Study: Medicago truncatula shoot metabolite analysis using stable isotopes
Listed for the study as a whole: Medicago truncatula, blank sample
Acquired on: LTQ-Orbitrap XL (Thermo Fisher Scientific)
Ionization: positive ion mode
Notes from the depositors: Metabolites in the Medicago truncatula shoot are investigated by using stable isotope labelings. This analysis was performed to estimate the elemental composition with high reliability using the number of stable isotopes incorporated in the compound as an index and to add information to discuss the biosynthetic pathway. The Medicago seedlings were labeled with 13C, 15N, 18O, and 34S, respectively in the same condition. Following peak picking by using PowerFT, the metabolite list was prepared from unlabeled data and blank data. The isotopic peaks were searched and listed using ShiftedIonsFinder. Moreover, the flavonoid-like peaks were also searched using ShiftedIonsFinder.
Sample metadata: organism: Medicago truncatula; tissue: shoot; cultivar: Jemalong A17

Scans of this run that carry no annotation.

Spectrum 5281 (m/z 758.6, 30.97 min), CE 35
1. [465.9, 7%]
2. [469.3, 19%]
3. [470.2, 6%]
4. [487.1, 23%]
5. [502.4, 11%]
6. [503.4, 7%]
7. [591.9, 6%]
8. [601.9, 10%]
9. [625.8, 6%]
10. [671.6, 6%]
11. [693.3, 6%]
12. [694.3, 7%]
13. [695.3, 5%]
14. [696.2, 7%]
15. [704.0, 5%]
16. [710.9, 12%]
17. [711.7, 6%]
18. [712.4, 14%]
19. [713.5, 100%]
20. [714.5, 83%]
21. [715.5, 43%]
22. [716.6, 7%]
23. [724.4, 12%]
24. [725.4, 5%]
25. [726.5, 7%]
26. [739.3, 49%]
27. [740.5, 35%]
28. [741.5, 17%]

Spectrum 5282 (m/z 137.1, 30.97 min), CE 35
1. [81.1, 4%]
2. [90.0, 100%]
3. [91.0, 3%]
4. [95.1, 8%]
5. [109.1, 4%]
6. [118.9, 4%]
7. [120.0, 6%]
8. [127.8, 1%]

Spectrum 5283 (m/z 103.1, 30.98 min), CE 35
1. [60.0, 100%]
2. [74.0, 1%]
3. [81.8, 74%]
4. [82.5, 1%]
5. [84.9, 2%]
6. [86.0, 11%]
7. [90.8, 49%]
8. [99.6, 2%]

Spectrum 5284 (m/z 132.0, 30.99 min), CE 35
1. [86.0, 6%]
2. [87.0, 100%]
3. [88.0, 6%]
4. [89.0, 4%]
5. [104.1, 2%]
6. [105.0, 5%]
7. [112.2, 5%]
8. [114.4, 1%]
9. [115.1, 6%]
10. [116.0, 8%]
11. [120.2, 1%]
12. [121.2, 2%]

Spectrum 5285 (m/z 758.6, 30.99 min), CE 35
1. [281.4, 5%]
2. [293.4, 6%]
3. [361.1, 5%]
4. [391.5, 5%]
5. [416.3, 9%]
6. [467.8, 8%]
7. [469.5, 13%]
8. [486.9, 10%]
9. [502.3, 7%]
10. [546.5, 5%]
11. [583.0, 6%]
12. [591.4, 6%]
13. [617.1, 10%]
14. [629.6, 5%]
15. [658.7, 6%]
16. [671.6, 8%]
17. [673.5, 9%]
18. [699.6, 4%]
19. [706.5, 5%]
20. [710.4, 13%]
21. [713.8, 39%]
22. [714.5, 100%]
23. [715.6, 89%]
24. [723.2, 9%]
25. [726.5, 8%]
26. [730.1, 6%]
27. [741.3, 42%]
28. [742.6, 5%]

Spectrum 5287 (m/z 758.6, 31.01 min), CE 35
1. [442.4, 8%]
2. [469.5, 20%]
3. [528.4, 8%]
4. [545.6, 6%]
5. [546.4, 6%]
6. [547.2, 6%]
7. [606.3, 8%]
8. [653.6, 8%]
9. [659.1, 6%]
10. [671.3, 6%]
11. [679.4, 7%]
12. [680.3, 6%]
13. [693.3, 13%]
14. [695.3, 7%]
15. [701.0, 6%]
16. [711.3, 17%]
17. [712.4, 18%]
18. [713.4, 100%]
19. [714.5, 60%]
20. [715.5, 33%]
21. [720.6, 8%]
22. [721.7, 27%]
23. [725.5, 6%]
24. [726.2, 7%]
25. [727.3, 6%]
26. [738.7, 23%]
27. [739.7, 46%]
28. [740.9, 20%]

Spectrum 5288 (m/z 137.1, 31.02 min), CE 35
1. [81.1, 5%]
2. [90.0, 100%]
3. [91.0, 4%]
4. [95.1, 9%]
5. [108.1, 1%]
6. [109.0, 4%]
7. [115.9, 1%]
8. [116.8, 1%]
9. [118.9, 5%]
10. [120.1, 7%]

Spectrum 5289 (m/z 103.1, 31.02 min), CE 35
1. [59.9, 100%]
2. [75.1, 2%]
3. [81.8, 86%]
4. [82.5, 3%]
5. [84.9, 1%]
6. [86.1, 9%]
7. [90.3, 14%]
8. [90.9, 37%]
9. [99.6, 2%]

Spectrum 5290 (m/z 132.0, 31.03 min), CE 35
1. [86.1, 6%]
2. [87.0, 100%]
3. [88.0, 7%]
4. [89.0, 5%]
5. [90.1, 1%]
6. [91.1, 1%]
7. [104.1, 2%]
8. [105.1, 6%]
9. [111.9, 3%]
10. [112.6, 2%]
11. [114.9, 7%]
12. [116.1, 9%]
13. [120.7, 1%]

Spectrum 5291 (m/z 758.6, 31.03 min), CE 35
1. [391.3, 7%]
2. [399.3, 6%]
3. [404.8, 12%]
4. [469.0, 13%]
5. [479.7, 6%]
6. [496.4, 5%]
7. [503.1, 10%]
8. [529.3, 6%]
9. [530.2, 6%]
10. [548.5, 11%]
11. [565.6, 6%]
12. [623.2, 4%]
13. [626.5, 7%]
14. [628.1, 10%]
15. [631.4, 5%]
16. [661.3, 6%]
17. [671.3, 4%]
18. [673.6, 9%]
19. [701.5, 7%]
20. [713.7, 17%]
21. [714.4, 100%]
22. [715.5, 53%]
23. [726.4, 15%]
24. [727.3, 16%]
25. [729.2, 5%]
26. [734.4, 7%]
27. [740.9, 7%]
28. [741.5, 11%]

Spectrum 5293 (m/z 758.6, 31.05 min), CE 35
1. [469.2, 22%]
2. [470.3, 11%]
3. [502.6, 16%]
4. [545.3, 14%]
5. [546.3, 25%]
6. [547.1, 16%]
7. [548.2, 14%]
8. [564.3, 15%]
9. [599.5, 14%]
10. [626.2, 20%]
11. [628.3, 17%]
12. [671.3, 13%]
13. [678.8, 12%]
14. [694.4, 11%]
15. [699.2, 16%]
16. [700.5, 12%]
17. [703.7, 11%]
18. [711.1, 25%]
19. [712.3, 29%]
20. [713.4, 100%]
21. [714.4, 88%]
22. [715.6, 44%]
23. [722.4, 17%]
24. [725.3, 21%]
25. [738.7, 28%]
26. [740.0, 34%]
27. [740.9, 15%]
28. [741.7, 13%]

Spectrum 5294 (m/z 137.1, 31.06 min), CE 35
1. [81.1, 4%]
2. [89.9, 100%]
3. [91.0, 3%]
4. [95.0, 9%]
5. [109.0, 4%]
6. [116.2, 1%]
7. [119.0, 5%]
8. [120.0, 5%]
9. [125.1, 1%]

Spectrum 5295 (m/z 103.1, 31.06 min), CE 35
1. [59.9, 100%]
2. [81.8, 75%]
3. [85.1, 1%]
4. [86.0, 10%]
5. [90.7, 39%]
6. [99.4, 1%]

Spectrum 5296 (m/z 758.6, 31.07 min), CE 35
1. [261.2, 4%]
2. [271.3, 6%]
3. [275.1, 4%]
4. [478.5, 13%]
5. [530.1, 6%]
6. [548.3, 13%]
7. [566.1, 13%]
8. [575.6, 7%]
9. [587.3, 8%]
10. [628.2, 19%]
11. [632.2, 7%]
12. [636.4, 4%]
13. [657.6, 8%]
14. [658.5, 5%]
15. [670.3, 7%]
16. [671.5, 12%]
17. [695.9, 7%]
18. [699.8, 7%]
19. [700.9, 7%]
20. [708.8, 11%]
21. [714.5, 100%]
22. [715.5, 44%]
23. [723.3, 7%]
24. [724.0, 6%]
25. [726.1, 7%]
26. [727.1, 6%]
27. [741.1, 13%]
28. [741.8, 9%]

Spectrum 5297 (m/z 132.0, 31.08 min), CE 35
1. [86.1, 6%]
2. [87.0, 100%]
3. [88.0, 7%]
4. [89.1, 4%]
5. [90.4, 1%]
6. [104.0, 1%]
7. [105.2, 6%]
8. [112.1, 4%]
9. [115.0, 7%]
10. [116.0, 8%]
11. [121.2, 3%]

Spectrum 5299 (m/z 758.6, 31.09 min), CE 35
1. [469.2, 8%]
2. [545.6, 13%]
3. [546.3, 15%]
4. [547.2, 20%]
5. [565.2, 12%]
6. [625.3, 13%]
7. [626.2, 15%]
8. [627.4, 22%]
9. [631.4, 10%]
10. [666.3, 10%]
11. [669.4, 8%]
12. [671.6, 8%]
13. [695.3, 8%]
14. [699.4, 10%]
15. [711.4, 12%]
16. [712.3, 32%]
17. [713.5, 100%]
18. [714.5, 87%]
19. [715.5, 23%]
20. [721.5, 9%]
21. [723.9, 11%]
22. [725.6, 9%]
23. [726.4, 12%]
24. [727.3, 8%]
25. [738.5, 20%]
26. [739.4, 26%]
27. [740.4, 29%]
28. [741.4, 9%]

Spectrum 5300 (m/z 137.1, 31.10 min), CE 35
1. [81.0, 5%]
2. [90.0, 100%]
3. [91.1, 3%]
4. [95.0, 8%]
5. [109.0, 4%]
6. [116.2, 1%]
7. [118.9, 6%]
8. [120.0, 6%]

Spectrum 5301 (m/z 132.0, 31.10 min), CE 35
1. [86.9, 100%]
2. [87.9, 6%]
3. [88.9, 5%]
4. [91.0, 1%]
5. [103.9, 2%]
6. [105.0, 5%]
7. [112.2, 3%]
8. [114.9, 6%]
9. [116.0, 7%]
10. [120.9, 1%]
11. [121.6, 2%]

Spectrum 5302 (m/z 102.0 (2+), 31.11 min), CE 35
1. [59.9, 100%]
2. [74.1, 1%]
3. [75.2, 1%]
4. [81.9, 80%]
5. [82.6, 1%]
6. [85.0, 2%]
7. [86.1, 10%]
8. [90.7, 46%]
9. [99.8, 2%]
10. [102.4, 3%]
11. [111.0, 2%]

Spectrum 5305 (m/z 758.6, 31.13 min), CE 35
1. [325.5, 6%]
2. [399.8, 6%]
3. [469.3, 9%]
4. [545.5, 9%]
5. [546.3, 15%]
6. [547.2, 13%]
7. [626.2, 17%]
8. [627.5, 18%]
9. [628.4, 7%]
10. [653.5, 8%]
11. [679.6, 6%]
12. [680.3, 7%]
13. [698.1, 9%]
14. [699.3, 16%]
15. [703.0, 6%]
16. [711.0, 14%]
17. [712.2, 22%]
18. [712.8, 8%]
19. [713.5, 100%]
20. [714.5, 75%]
21. [715.5, 25%]
22. [722.1, 13%]
23. [723.0, 6%]
24. [725.1, 14%]
25. [738.6, 24%]
26. [739.5, 27%]
27. [740.5, 25%]
28. [741.4, 7%]

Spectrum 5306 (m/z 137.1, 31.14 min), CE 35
1. [81.0, 6%]
2. [90.0, 100%]
3. [91.1, 3%]
4. [95.0, 8%]
5. [109.1, 3%]
6. [119.0, 4%]
7. [120.1, 6%]

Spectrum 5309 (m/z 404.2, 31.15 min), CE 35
1. [123.1, 2%]
2. [132.1, 3%]
3. [150.0, 6%]
4. [151.1, 3%]
5. [183.1, 2%]
6. [213.1, 3%]
7. [221.1, 2%]
8. [238.1, 2%]
9. [239.2, 14%]
10. [256.1, 23%]
11. [257.0, 93%]
12. [267.0, 2%]
13. [274.2, 3%]
14. [276.5, 2%]
15. [287.5, 3%]
16. [301.0, 2%]
17. [323.4, 6%]
18. [330.5, 2%]
19. [341.3, 100%]
20. [358.3, 6%]
21. [359.2, 27%]
22. [368.4, 2%]
23. [369.2, 4%]
24. [372.6, 2%]
25. [385.5, 7%]
26. [386.7, 58%]
27. [394.4, 2%]
28. [395.4, 3%]

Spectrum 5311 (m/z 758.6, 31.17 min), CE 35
1. [478.7, 5%]
2. [485.5, 5%]
3. [487.3, 8%]
4. [546.2, 9%]
5. [599.5, 6%]
6. [653.5, 6%]
7. [671.7, 6%]
8. [673.9, 7%]
9. [679.2, 5%]
10. [694.3, 7%]
11. [695.2, 6%]
12. [699.2, 5%]
13. [700.4, 5%]
14. [704.5, 6%]
15. [711.0, 9%]
16. [712.1, 20%]
17. [713.5, 100%]
18. [714.5, 49%]
19. [715.6, 17%]
20. [719.4, 6%]
21. [721.4, 7%]
22. [722.3, 6%]
23. [724.3, 5%]
24. [725.2, 9%]
25. [738.6, 17%]
26. [739.8, 23%]
27. [740.6, 10%]
28. [741.4, 7%]

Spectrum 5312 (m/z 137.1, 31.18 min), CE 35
1. [81.1, 5%]
2. [90.0, 100%]
3. [91.1, 3%]
4. [95.0, 8%]
5. [109.2, 3%]
6. [116.3, 2%]
7. [118.9, 5%]
8. [120.1, 7%]

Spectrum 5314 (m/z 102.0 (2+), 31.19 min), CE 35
1. [59.9, 100%]
2. [60.9, 1%]
3. [75.0, 1%]
4. [81.8, 77%]
5. [82.6, 1%]
6. [85.2, 2%]
7. [86.0, 9%]
8. [90.7, 40%]
9. [91.5, 2%]
10. [99.8, 2%]
11. [102.2, 2%]
12. [111.3, 3%]
13. [122.7, 1%]

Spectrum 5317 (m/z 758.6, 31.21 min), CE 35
1. [488.2, 10%]
2. [502.5, 18%]
3. [546.1, 8%]
4. [591.4, 16%]
5. [612.7, 9%]
6. [629.0, 10%]
7. [630.2, 24%]
8. [632.4, 9%]
9. [656.9, 10%]
10. [671.7, 9%]
11. [694.5, 9%]
12. [695.4, 11%]
13. [703.4, 17%]
14. [711.0, 20%]
15. [711.9, 25%]
16. [712.8, 29%]
17. [713.5, 100%]
18. [714.6, 56%]
19. [715.5, 31%]
20. [721.8, 16%]
21. [723.1, 26%]
22. [724.5, 11%]
23. [726.2, 20%]
24. [727.4, 9%]
25. [738.6, 22%]
26. [739.4, 51%]
27. [740.4, 40%]
28. [741.4, 21%]

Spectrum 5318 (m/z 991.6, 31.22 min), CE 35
1. [376.6, 11%]
2. [477.3, 12%]
3. [479.4, 9%]
4. [495.3, 18%]
5. [512.2, 19%]
6. [528.5, 8%]
7. [589.9, 11%]
8. [594.2, 13%]
9. [624.9, 10%]
10. [625.8, 13%]
11. [627.5, 25%]
12. [642.3, 9%]
13. [643.6, 20%]
14. [691.5, 14%]
15. [704.7, 10%]
16. [789.3, 20%]
17. [790.3, 28%]
18. [816.5, 22%]
19. [831.2, 8%]
20. [856.7, 21%]
21. [860.7, 8%]
22. [889.6, 17%]
23. [902.8, 12%]
24. [905.7, 14%]
25. [908.7, 10%]
26. [948.6, 52%]
27. [949.6, 100%]
28. [974.9, 44%]

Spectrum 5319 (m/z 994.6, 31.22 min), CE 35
1. [317.3, 20%]
2. [348.6, 24%]
3. [460.4, 36%]
4. [478.0, 33%]
5. [540.3, 26%]
6. [611.8, 23%]
7. [626.1, 25%]
8. [627.4, 82%]
9. [628.3, 54%]
10. [675.1, 26%]
11. [711.5, 20%]
12. [720.6, 28%]
13. [780.9, 24%]
14. [790.2, 88%]
15. [791.3, 39%]
16. [793.5, 29%]
17. [794.4, 21%]
18. [808.8, 27%]
19. [816.7, 29%]
20. [826.7, 100%]
21. [831.1, 23%]
22. [844.0, 26%]
23. [904.4, 24%]
24. [909.0, 23%]
25. [948.4, 35%]
26. [949.6, 77%]
27. [950.4, 27%]
28. [961.7, 23%]

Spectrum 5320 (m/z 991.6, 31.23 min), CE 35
1. [442.8, 17%]
2. [476.6, 19%]
3. [500.3, 18%]
4. [601.4, 12%]
5. [606.6, 21%]
6. [624.3, 12%]
7. [626.3, 16%]
8. [627.6, 24%]
9. [629.6, 28%]
10. [726.7, 11%]
11. [776.0, 13%]
12. [780.8, 14%]
13. [787.9, 62%]
14. [789.6, 95%]
15. [790.4, 43%]
16. [791.9, 11%]
17. [806.5, 19%]
18. [826.4, 12%]
19. [888.1, 36%]
20. [902.9, 19%]
21. [904.9, 19%]
22. [945.8, 16%]
23. [947.4, 100%]
24. [948.1, 13%]
25. [949.0, 15%]
26. [956.1, 12%]
27. [973.7, 19%]
28. [975.3, 13%]

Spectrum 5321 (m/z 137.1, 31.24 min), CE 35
1. [81.1, 4%]
2. [90.0, 100%]
3. [91.1, 3%]
4. [95.0, 8%]
5. [109.1, 3%]
6. [119.0, 5%]
7. [120.1, 6%]
